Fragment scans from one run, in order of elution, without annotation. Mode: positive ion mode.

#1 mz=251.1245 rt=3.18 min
147.076		63
167.048		50
182.058		75
190.079		50
208.044		60
217.015		58
217.102		50
249.124		65
249.157		52
251.126		999

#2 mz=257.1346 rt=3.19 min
133.063		144
151.072		999
165.086		705
179.109		142
192.110		112
195.099		632
225.109		133
226.112		147
235.998		191
257.135		253

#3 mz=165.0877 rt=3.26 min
112.033		69
116.056		54
123.047		99
147.040		124
147.079		89
148.087		45
149.094		67
153.060		53
162.049		56
165.089		999

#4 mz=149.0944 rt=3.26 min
79.051		27
91.053		59
117.061		34
120.086		42
121.059		29
130.066		97
131.049		44
131.083		324
146.042		26
149.095		999

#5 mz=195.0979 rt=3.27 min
89.051		164
131.044		151
133.040		155
133.065		151
135.117		195
149.058		626
161.097		164
165.085		999
177.051		155
177.091		764

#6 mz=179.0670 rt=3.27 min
88.013		113
105.067		168
107.025		176
114.045		113
135.116		101
140.073		143
151.078		109
161.061		180
172.065		101
179.066		999

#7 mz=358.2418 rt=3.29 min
89.058		148
103.074		232
133.083		162
177.113		145
189.087		110
280.111		71
340.260		101
341.218		999
342.219		188
358.242		569

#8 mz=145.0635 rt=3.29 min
104.016		27
105.042		39
117.067		296
119.051		37
127.041		40
129.068		89
131.081		23
133.018		46
145.062		999

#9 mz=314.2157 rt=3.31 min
87.039		76
89.059		181
103.074		241
133.082		112
148.103		74
155.104		76
157.083		335
297.192		999
298.193		176
312.200		244

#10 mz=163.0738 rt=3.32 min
116.003		50
118.066		53
121.039		72
144.053		48
145.064		465
146.067		93
149.092		46
151.045		46
152.054		82
163.074		999

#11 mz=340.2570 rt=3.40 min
103.076		70
133.084		76
147.080		77
147.102		118
187.072		99
209.164		191
227.174		111
322.243		279
323.246		76
340.259		999

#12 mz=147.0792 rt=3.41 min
91.053		24
119.082		37
128.060		43
129.068		243
130.069		22
131.064		7
131.083		23
132.054		8
138.096		7
147.079		999

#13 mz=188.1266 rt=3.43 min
107.083		76
125.095		98
129.068		101
142.123		77
147.078		74
152.102		70
153.088		100
170.116		999
171.116		94
188.124		111

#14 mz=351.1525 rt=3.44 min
147.081		242
163.072		818
187.073		999
189.084		330
193.082		286
255.119		232
258.107		242
269.108		279
290.951		582
349.193		235

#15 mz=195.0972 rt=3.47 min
123.072		143
131.088		143
135.114		253
150.093		228
152.107		167
161.097		151
165.088		999
177.088		245
179.106		477
195.099		999

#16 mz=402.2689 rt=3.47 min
89.057		134
90.060		97
103.074		116
133.083		327
177.110		188
221.139		122
385.242		999
386.250		129
400.242		138
402.268		772

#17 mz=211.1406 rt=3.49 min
138.128		102
149.021		138
150.023		74
153.088		93
163.079		55
170.051		60
183.150		79
186.078		61
189.041		72
211.142		999

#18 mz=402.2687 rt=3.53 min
89.057		238
103.074		204
133.085		364
177.110		177
345.099		155
385.243		999
386.247		242
400.227		97
400.256		121
402.269		774

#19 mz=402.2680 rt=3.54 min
89.059		187
103.074		245
133.086		151
147.097		159
215.019		99
229.072		144
245.120		101
385.245		999
386.246		179
402.269		844

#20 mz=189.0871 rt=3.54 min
79.053		89
125.097		96
131.046		112
132.058		119
149.112		89
150.051		79
151.044		76
170.041		103
179.002		79
189.088		999

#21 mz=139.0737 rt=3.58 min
79.053		80
83.086		53
84.087		59
93.058		65
97.066		219
110.099		84
111.078		999
112.081		191
113.990		51
139.074		812

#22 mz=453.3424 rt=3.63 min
182.156		49
209.166		85
210.147		116
211.151		43
226.192		57
326.280		64
435.332		178
436.331		46
451.248		404
453.345		999

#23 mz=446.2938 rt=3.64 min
89.057		167
103.073		133
179.001		132
191.127		67
209.112		66
345.087		87
429.269		473
430.272		109
440.935		66
446.294		999

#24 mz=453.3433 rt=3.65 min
182.153		72
209.163		56
210.144		63
210.167		32
226.190		45
326.277		65
435.332		174
436.327		48
451.250		453
453.345		999

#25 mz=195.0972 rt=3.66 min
133.098		63
149.096		53
151.073		58
155.099		63
165.086		999
166.068		71
166.090		139
177.093		67
179.105		74
195.098		518

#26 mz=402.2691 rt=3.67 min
89.056		202
103.074		336
147.100		202
203.103		84
205.054		102
221.138		79
385.241		999
386.248		215
400.247		143
402.270		987

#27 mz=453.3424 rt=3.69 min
182.154		60
209.162		57
210.147		69
226.189		26
326.277		32
336.226		39
417.327		19
435.337		99
451.252		428
453.343		999

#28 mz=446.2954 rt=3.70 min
103.074		235
104.078		71
133.082		66
147.100		95
177.112		69
316.085		67
429.229		90
429.273		732
430.268		124
446.292		999

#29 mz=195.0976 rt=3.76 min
107.085		27
133.099		61
135.114		79
137.096		32
161.095		24
165.086		999
166.090		64
177.094		22
179.104		115
195.096		357

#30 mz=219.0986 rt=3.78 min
123.078		44
132.073		53
133.066		46
143.081		37
153.078		37
159.065		70
174.092		80
179.119		63
189.102		38
219.097		999

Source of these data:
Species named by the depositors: Sediment community
Acquired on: maXis
Material: sediment extract
Extract: ethyl acetate
Method: maXis
Study: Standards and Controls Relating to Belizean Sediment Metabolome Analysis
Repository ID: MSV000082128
